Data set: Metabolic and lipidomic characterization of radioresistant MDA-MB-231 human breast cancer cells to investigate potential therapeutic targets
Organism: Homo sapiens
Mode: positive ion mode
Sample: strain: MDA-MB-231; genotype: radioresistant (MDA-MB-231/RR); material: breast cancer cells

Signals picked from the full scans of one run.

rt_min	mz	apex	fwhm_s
1.66	734.6	3.4e4	4
1.66	799.9	3.0e4	1
1.66	1035.2	2.7e4	3
1.66	896.5	2.6e4	5
1.66	763.3	2.2e4	8
1.66	772.3	2.2e4	3
1.66	836.2	2.1e4	7
1.66	1043.7	2.0e4	5
1.66	586.1	3.0e4	9
1.66	805.1	3.0e4	13
1.66	703.6	2.4e4	6
1.66	719.8	2.2e4	2
1.66	685.0	2.2e4	12
1.66	624.2	2.1e4	2
1.66	812.0	1.9e4	3
1.66	563.2	3.5e4	5
1.66	625.1	2.5e4	8
1.66	640.5	2.0e4	2
1.67	768.4	3.4e4	8
1.67	782.9	3.0e4	1
1.67	828.6	2.1e4	1
1.67	731.5	1.9e4	1
1.67	789.4	3.4e4	3
1.67	895.9	2.8e4	6
1.67	721.6	2.0e4	1
1.67	1168.3	2.0e4	8
1.67	985.3	2.8e4	4
1.67	596.1	2.3e4	10
1.67	832.1	2.3e4	6
1.67	1033.6	2.3e4	1
1.67	774.3	2.2e4	3
1.67	1073.3	2.2e4	2
1.67	735.4	2.0e4	4
1.67	537.3	1.9e4	1
1.67	805.7	1.9e4	2
1.67	1013.1	3.4e4	1
1.67	757.9	2.6e4	5
1.67	834.5	2.6e4	22
1.67	532.3	2.3e4	1
1.67	648.4	2.0e4	2
1.68	895.6	3.0e4	8
1.68	759.5	2.6e4	4
1.68	823.8	2.4e4	9
1.68	773.4	2.4e4	3
1.68	850.6	2.3e4	1
1.68	1041.0	2.1e4	4
1.68	640.1	2.1e4	5
1.68	921.3	2.0e4	2
1.68	671.2	2.0e4	6
1.68	619.1	2.0e4	2
1.68	769.4	1.9e4	10
1.68	748.5	2.7e4	3
1.68	579.3	2.5e4	10
1.68	783.2	2.4e4	4
1.68	926.3	2.0e4	2
1.68	615.5	2.2e4	2
1.68	626.3	2.2e4	5
1.68	1014.1	2.1e4	3
1.69	578.3	3.5e4	11
1.69	816.5	3.1e4	1
1.69	814.6	2.9e4	1
1.69	790.7	2.5e4	5
1.69	806.7	2.3e4	1
1.69	564.2	2.2e4	5
1.69	607.6	2.1e4	3
1.69	835.1	2.0e4	1
1.69	750.4	2.1e4	11
1.69	563.2	3.2e4	3
1.69	784.8	3.0e4	7
1.69	774.9	2.9e4	1
1.69	808.8	2.6e4	2
1.69	815.4	2.5e4	7
1.69	796.5	2.3e4	9
1.69	577.2	2.3e4	2
1.69	1014.7	2.1e4	2
1.69	639.0	2.0e4	5
1.69	575.8	2.0e4	1
1.69	684.1	2.5e4	5
1.69	624.9	2.5e4	11
1.69	778.6	2.3e4	2
1.69	985.4	3.5e4	1
1.69	818.0	3.4e4	9
1.69	785.7	3.4e4	3
1.69	733.6	3.3e4	6
1.69	734.9	2.7e4	2
1.69	816.1	2.7e4	1
1.69	627.1	2.3e4	12
1.69	754.5	2.1e4	5
1.69	1072.0	2.0e4	1
1.69	984.5	2.0e4	3
1.70	612.9	3.3e4	2
1.70	798.7	3.1e4	5
1.70	820.5	2.9e4	4
1.70	815.4	2.8e4	22
1.70	810.3	2.4e4	10
1.70	1008.7	2.4e4	4
1.70	730.5	2.3e4	9
1.70	794.3	2.2e4	4
1.70	640.9	2.2e4	5
1.70	840.0	1.9e4	6
1.70	794.3	1.9e4	10
1.70	595.1	3.3e4	2
1.70	762.7	2.7e4	2
1.70	792.7	2.4e4	3
1.70	1034.8	2.3e4	4
1.70	719.5	2.1e4	5
1.70	596.7	1.9e4	1
1.70	594.0	2.9e4	4
1.70	748.4	2.8e4	2
1.70	576.5	2.7e4	9
1.70	780.5	1.9e4	5
1.70	579.5	2.5e4	6
1.70	1032.9	2.2e4	4
1.70	811.8	2.1e4	17
1.70	615.1	2.0e4	7
1.70	828.3	1.9e4	1
1.70	707.5	2.0e4	8
1.70	671.7	1.9e4	1
1.71	622.7	2.3e4	7
1.71	633.6	2.2e4	1
1.71	687.2	2.1e4	4
1.71	735.0	2.0e4	1
1.71	769.5	2.2e4	4
1.71	686.2	2.0e4	3
1.71	1038.3	2.0e4	1
1.71	706.5	2.3e4	11
1.71	744.4	2.3e4	5
1.71	821.2	2.4e4	5
1.71	825.0	2.4e4	3
1.71	734.1	1.9e4	3
1.71	835.9	1.9e4	4
1.71	579.1	2.8e4	2
1.71	817.5	2.5e4	2
1.71	508.7	2.5e4	5
1.71	705.3	2.3e4	7
1.71	623.3	2.3e4	5
1.71	590.9	2.2e4	10
1.71	809.4	2.2e4	10
1.71	592.4	2.2e4	2
1.71	504.6	2.1e4	4
1.71	628.7	2.0e4	9
1.71	772.7	1.9e4	4
1.72	611.1	2.9e4	4
1.72	799.5	2.7e4	11
1.72	586.3	2.7e4	2
1.72	745.4	2.0e4	2
1.72	1169.4	2.0e4	3
1.72	592.1	1.9e4	4
1.72	799.3	3.4e4	1
1.72	833.0	2.8e4	6
1.72	789.6	2.6e4	7
1.72	587.0	2.4e4	6
1.72	747.4	2.3e4	8
1.72	597.9	1.9e4	2
1.72	532.0	3.4e4	2
1.72	627.4	2.7e4	5
1.72	1034.0	2.3e4	4
1.72	754.7	2.0e4	1
1.72	838.6	1.9e4	5
1.72	623.9	1.9e4	8
1.72	799.9	3.3e4	3
1.72	774.4	2.5e4	8
1.72	671.3	2.1e4	7
1.72	776.8	2.0e4	13
1.72	717.7	2.0e4	1
1.72	1039.1	1.9e4	2
1.72	704.0	1.9e4	6
1.72	821.6	3.2e4	1
1.72	820.8	3.0e4	8
1.72	1035.8	2.8e4	4
1.72	797.2	2.8e4	12
1.72	796.5	2.5e4	10
1.72	608.3	2.5e4	1
1.72	1035.2	2.5e4	3
1.72	812.2	2.3e4	5
1.72	1026.1	2.3e4	1
1.72	641.3	2.2e4	11
1.72	748.9	2.1e4	2
1.72	792.6	2.0e4	2
1.72	835.2	2.0e4	2
1.72	752.5	1.9e4	6
1.72	1040.5	1.9e4	1
1.73	563.3	2.7e4	2
1.73	820.8	2.6e4	4
1.73	797.6	2.5e4	1
1.73	791.4	2.4e4	5
1.73	826.4	2.2e4	7
1.73	576.7	2.1e4	2
1.73	1033.3	1.9e4	6
1.73	784.6	3.3e4	8
1.73	623.7	2.3e4	4
1.73	718.4	2.3e4	7
1.73	1033.3	2.0e4	8
1.73	578.8	2.7e4	2
1.73	626.1	2.5e4	4
1.73	719.5	2.4e4	9
1.73	843.4	2.2e4	1
1.73	759.1	3.1e4	2
1.73	822.7	2.8e4	10
1.73	808.6	2.7e4	9
